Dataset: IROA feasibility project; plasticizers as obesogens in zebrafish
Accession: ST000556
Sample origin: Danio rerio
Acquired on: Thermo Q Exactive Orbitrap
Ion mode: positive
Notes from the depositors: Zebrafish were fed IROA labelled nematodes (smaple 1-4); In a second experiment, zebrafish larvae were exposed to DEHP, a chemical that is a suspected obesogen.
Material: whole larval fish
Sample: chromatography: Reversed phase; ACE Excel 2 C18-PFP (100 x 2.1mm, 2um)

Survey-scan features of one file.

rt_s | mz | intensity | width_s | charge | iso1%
130 | 132.066 | 6.6e4 | 3 | - | -
131 | 367.159 | 5.2e4 | 2 | 1 | 22
131 | 228.097 | 7.5e4 | 4 | - | -
132 | 250.080 | 1.6e5 | 3 | 1 | 14
132 | 79.520 | 1.1e5 | 2 | - | -
132 | 216.054 | 5.2e4 | 3 | - | -
132 | 154.083 | 3.4e5 | 3 | 1 | 7
133 | 133.099 | 1.8e5 | 3 | - | -
133 | 232.128 | 1.5e5 | 4 | - | -
133 | 224.110 | 7.4e4 | 4 | - | -
133 | 145.029 | 1.4e5 | 4 | - | -
133 | 131.033 | 1.4e5 | 3 | - | -
134 | 119.524 | 2.9e5 | 4 | - | -
134 | 101.023 | 1.9e5 | 4 | 1 | 5
134 | 110.519 | 1.9e5 | 4 | - | -
134 | 122.027 | 1.8e5 | 3 | - | -
134 | 79.520 | 9.9e4 | 1 | - | -
134 | 123.047 | 7.0e4 | 3 | - | -
134 | 117.518 | 7.0e4 | 4 | - | -
134 | 84.081 | 6.3e4 | 10 | - | -
134 | 179.004 | 5.9e4 | 3 | - | -
134 | 132.065 | 5.2e4 | 2 | - | -
137 | 198.076 | 4.0e5 | 4 | 1 | 9
140 | 90.976 | 1.1e5 | 18 | - | -
144 | 299.099 | 1.3e5 | 4 | 1 | 11
147 | 332.075 | 6.0e4 | 4 | - | -
148 | 102.034 | 3.7e5 | 64 | - | -
148 | 166.086 | 5.1e4 | 4 | - | -
149 | 79.022 | 4.7e4 | 8 | - | -
149 | 95.153 | 1.1e5 | 4 | - | -
149 | 88.076 | 1.0e5 | 103 | - | -
149 | 79.520 | 1.0e5 | 16 | - | -
149 | 143.162 | 8.5e4 | 4 | - | -
149 | 164.147 | 1.0e5 | 4 | - | -
149 | 129.979 | 7.4e4 | 296 | - | -
150 | 140.152 | 1.5e5 | 4 | - | -
150 | 144.168 | 1.1e5 | 4 | - | -
150 | 246.043 | 7.8e4 | 4 | - | -
150 | 106.992 | 5.8e4 | 227 | - | -
150 | 274.103 | 7.3e4 | 5 | - | -
150 | 97.968 | 4.7e4 | 234 | - | -
151 | 110.009 | 2.2e5 | 262 | 1 | 14
151 | 260.072 | 1.1e5 | 4 | - | -
151 | 145.954 | 5.2e4 | 241 | - | -
151 | 348.068 | 1.1e5 | 4 | - | -
151 | 169.976 | 9.2e4 | 10 | - | -
151 | 216.054 | 8.5e4 | 3 | - | -
151 | 136.115 | 5.3e4 | 4 | - | -
151 | 79.520 | 1.3e5 | 2 | - | -
151 | 176.065 | 4.7e4 | 4 | - | -
151 | 160.104 | 2.7e5 | 4 | - | -
151 | 143.959 | 1.1e5 | 281 | - | -
151 | 119.045 | 4.8e4 | 4 | - | -
152 | 133.099 | 2.3e5 | 4 | - | -
152 | 139.119 | 1.3e5 | 4 | - | -
152 | 76.039 | 5.1e4 | 145 | - | -
152 | 140.126 | 1.7e5 | 4 | - | -
152 | 90.110 | 6.0e4 | 4 | - | -
152 | 134.106 | 2.4e5 | 4 | - | -
152 | 138.986 | 9.8e4 | 278 | - | -
152 | 79.520 | 1.1e5 | 2 | - | -
153 | 126.990 | 1.2e5 | 272 | - | -
154 | 141.978 | 1.2e5 | 277 | - | -
154 | 166.073 | 7.3e4 | 4 | - | -
156 | 92.522 | 1.5e5 | 67 | - | -
157 | 148.019 | 7.8e4 | 257 | - | -
160 | 247.128 | 6.8e4 | 4 | - | -
161 | 127.989 | 5.5e4 | 295 | - | -
164 | 175.107 | 9.2e4 | 4 | 1 | 9
164 | 133.049 | 6.9e4 | 4 | - | -
164 | 267.058 | 3.1e5 | 4 | 1 | 10
165 | 183.042 | 9.3e4 | 4 | - | -
165 | 329.029 | 6.7e4 | 4 | 1 | 12
165 | 162.528 | 5.0e4 | 4 | - | -
165 | 142.123 | 1.2e5 | 6 | - | -
170 | 162.059 | 4.7e4 | 4 | - | -
171 | 90.976 | 1.2e5 | 35 | - | -
173 | 121.040 | 2.4e5 | 4 | 1 | 6
178 | 83.022 | 4.1e5 | 50 | - | -
181 | 160.133 | 2.5e5 | 6 | 1 | 10
181 | 158.154 | 4.9e4 | 5 | - | -
183 | 90.976 | 1.1e5 | 9 | - | -
184 | 117.110 | 8.3e4 | 6 | - | -
186 | 201.039 | 8.6e4 | 4 | 1 | 8
188 | 153.052 | 1.4e5 | 6 | 1 | 8
188 | 113.060 | 1.1e5 | 7 | 1 | 7
188 | 181.035 | 7.3e4 | 4 | - | -
189 | 238.092 | 2.5e5 | 4 | - | -
189 | 239.101 | 2.7e5 | 5 | - | -
189 | 240.109 | 1.4e5 | 4 | 1 | 8
190 | 165.064 | 7.5e4 | 4 | - | -
190 | 164.056 | 5.9e4 | 5 | - | -
191 | 190.023 | 8.6e4 | 5 | 2 | 19
191 | 304.066 | 9.2e4 | 5 | 1 | 14
192 | 344.057 | 2.5e5 | 5 | 1 | 15
192 | 209.015 | 1.0e5 | 5 | 1 | 12
192 | 180.515 | 8.7e4 | 5 | - | -
192 | 197.507 | 5.0e4 | 5 | 2 | 17
195 | 90.976 | 1.1e5 | 11 | - | -
199 | 364.065 | 5.3e4 | 5 | - | -
202 | 90.976 | 1.1e5 | 24 | - | -
202 | 153.064 | 4.9e4 | 5 | - | -
203 | 147.044 | 1.1e5 | 4 | 1 | 13
203 | 129.064 | 1.0e5 | 5 | - | -
203 | 107.049 | 6.7e4 | 6 | - | -
203 | 119.049 | 1.1e5 | 5 | - | -
203 | 123.044 | 2.6e5 | 5 | - | -
203 | 210.083 | 2.2e5 | 4 | 1 | 3
203 | 187.098 | 1.8e5 | 5 | - | -
203 | 90.020 | 8.0e4 | 217 | - | -
203 | 125.069 | 6.2e4 | 5 | - | -
203 | 272.052 | 5.0e4 | 5 | - | -
204 | 89.035 | 1.4e5 | 211 | - | -
204 | 266.032 | 9.3e4 | 5 | - | -
204 | 102.518 | 4.8e4 | 265 | - | -
206 | 113.023 | 5.7e4 | 6 | - | -
208 | 260.072 | 2.8e5 | 6 | 2 | 21
208 | 166.073 | 7.8e4 | 5 | - | -
213 | 182.067 | 1.2e5 | 5 | 1 | 8
213 | 139.022 | 5.9e4 | 5 | - | -
214 | 148.026 | 2.9e5 | 5 | - | -
214 | 202.034 | 1.8e5 | 4 | - | -
214 | 159.535 | 1.2e5 | 5 | 2 | 14
214 | 130.017 | 7.1e4 | 275 | - | -
214 | 150.529 | 5.0e4 | 5 | - | -
214 | 181.060 | 2.7e5 | 5 | - | -
214 | 226.057 | 8.5e4 | 5 | - | -
216 | 169.047 | 1.6e5 | 5 | 1 | 8
216 | 122.528 | 6.1e4 | 5 | - | -
216 | 101.060 | 1.1e5 | 5 | - | -
216 | 147.065 | 1.1e5 | 5 | 1 | 8
216 | 131.534 | 5.1e4 | 5 | - | -
222 | 81.014 | 5.2e4 | 18 | - | -
225 | 145.000 | 5.1e4 | 203 | - | -
226 | 232.128 | 8.5e4 | 5 | - | -
226 | 224.110 | 4.9e4 | 5 | 1 | 15
228 | 113.038 | 1.8e5 | 5 | - | -
228 | 136.543 | 1.1e5 | 5 | - | -
228 | 155.016 | 7.0e4 | 5 | - | -
228 | 150.530 | 4.9e4 | 5 | - | -
234 | 102.034 | 4.2e5 | 79 | - | -
235 | 90.977 | 1.1e5 | 16 | - | -
239 | 139.087 | 6.5e4 | 5 | - | -
243 | 204.134 | 3.8e5 | 6 | - | -
247 | 90.976 | 1.0e5 | 2 | - | -
248 | 99.044 | 9.4e4 | 6 | 1 | 7
249 | 139.037 | 6.2e4 | 5 | - | -
250 | 90.976 | 1.1e5 | 3 | - | -
251 | 151.096 | 1.4e5 | 6 | 1 | 7
252 | 173.078 | 3.5e5 | 6 | 1 | 7
253 | 90.976 | 1.1e5 | 4 | - | -
254 | 88.076 | 9.2e4 | 46 | - | -
258 | 88.525 | 1.1e5 | 292 | - | -
258 | 90.976 | 1.1e5 | 5 | - | -
260 | 90.977 | 1.0e5 | 3 | - | -
264 | 90.977 | 1.0e5 | 13 | - | -
266 | 162.007 | 1.2e5 | 191 | - | -
268 | 126.998 | 5.3e4 | 209 | - | -
269 | 157.973 | 9.6e4 | 289 | - | -
273 | 190.002 | 5.5e4 | 184 | - | -
273 | 187.986 | 1.1e5 | 282 | - | -
280 | 129.020 | 5.6e4 | 276 | - | -
282 | 140.982 | 7.0e4 | 280 | - | -
283 | 90.977 | 1.0e5 | 5 | - | -
286 | 90.976 | 1.0e5 | 4 | - | -
286 | 167.977 | 1.1e5 | 296 | - | -
288 | 79.520 | 8.4e4 | 31 | - | -
290 | 90.977 | 1.1e5 | 6 | - | -
291 | 125.002 | 6.0e4 | 184 | - | -
293 | 120.981 | 1.7e5 | 181 | - | -
295 | 160.973 | 5.0e4 | 199 | - | -
295 | 88.076 | 8.4e4 | 2 | - | -
296 | 148.976 | 3.0e5 | 230 | - | -
296 | 116.966 | 1.5e5 | 228 | - | -
297 | 205.126 | 9.3e4 | 9 | 1 | 11
297 | 100.112 | 6.1e4 | 8 | - | -
297 | 90.977 | 1.1e5 | 8 | - | -
301 | 166.986 | 7.6e4 | 130 | - | -
302 | 146.029 | 5.9e4 | 190 | - | -
302 | 99.003 | 8.2e4 | 218 | - | -
302 | 90.977 | 1.1e5 | 5 | - | -
307 | 258.075 | 7.2e4 | 9 | - | -
307 | 90.976 | 1.1e5 | 1 | - | -
309 | 200.972 | 6.8e4 | 231 | - | -
313 | 161.969 | 1.0e5 | 201 | - | -
315 | 105.003 | 5.6e4 | 182 | - | -
318 | 276.070 | 3.1e5 | 7 | 1 | 12
319 | 236.077 | 2.8e5 | 7 | - | -
319 | 255.093 | 1.4e5 | 7 | - | -
319 | 155.526 | 1.4e5 | 6 | - | -
319 | 338.040 | 8.5e4 | 7 | 1 | 14
319 | 167.034 | 2.6e5 | 7 | 2 | 14
319 | 175.020 | 7.9e4 | 7 | - | -
321 | 90.977 | 1.1e5 | 10 | - | -
325 | 90.976 | 1.1e5 | 5 | - | -
332 | 90.977 | 1.0e5 | 5 | - | -
332 | 348.069 | 5.1e4 | 7 | - | -
335 | 82.537 | 8.4e4 | 6 | - | -
336 | 186.980 | 9.3e4 | 331 | - | -
338 | 152.070 | 4.1e5 | 7 | 1 | 8
